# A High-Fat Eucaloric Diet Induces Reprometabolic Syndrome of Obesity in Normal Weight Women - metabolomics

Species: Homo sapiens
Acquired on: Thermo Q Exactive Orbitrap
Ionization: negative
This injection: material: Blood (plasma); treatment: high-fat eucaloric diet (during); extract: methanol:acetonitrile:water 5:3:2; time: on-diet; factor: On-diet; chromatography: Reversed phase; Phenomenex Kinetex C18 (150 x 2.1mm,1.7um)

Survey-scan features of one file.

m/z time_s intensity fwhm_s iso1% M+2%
411.185 107 5.8e4 1 - -
183.138 107 5.8e4 3 - -
152.938 107 5.7e4 8 - -
194.876 107 5.2e4 6 - -
299.062 107 5.2e4 2 - -
198.965 107 4.9e4 4 - -
158.126 107 4.9e4 4 - -
195.085 107 4.6e4 5 - -
150.961 107 4.6e4 6 - -
313.079 107 4.2e4 2 - -
279.128 107 3.4e4 2 - -
145.032 107 2.7e4 2 - -
427.216 107 6.1e4 1 - -
253.108 108 4.4e5 2 30 -
507.224 108 4.3e5 2 32 -
227.041 108 2.9e5 3 - -
213.149 108 2.3e5 3 - -
169.159 108 2.2e5 2 - -
495.297 108 2.2e5 2 30 -
148.039 108 2.2e5 2 - -
95.979 108 2.0e5 9 - -
173.957 108 1.8e5 8 - -
362.970 108 1.3e5 1 - -
156.920 108 1.3e5 6 - -
213.025 108 1.2e5 3 - -
289.184 108 1.2e5 2 - -
294.620 108 1.0e5 2 - -
116.961 108 6.4e4 6 - -
197.154 108 6.2e4 2 - -
318.980 108 5.6e4 1 - -
244.971 108 5.2e4 7 - -
255.073 108 5.1e4 1 - -
232.965 108 4.8e4 6 - -
98.043 108 4.7e4 9 - -
76.968 108 2.9e5 5 - -
159.084 108 1.6e5 3 - -
282.208 108 1.4e5 2 - -
269.132 108 1.1e5 1 - -
132.044 108 8.7e4 2 - -
113.023 108 6.6e4 27 - -
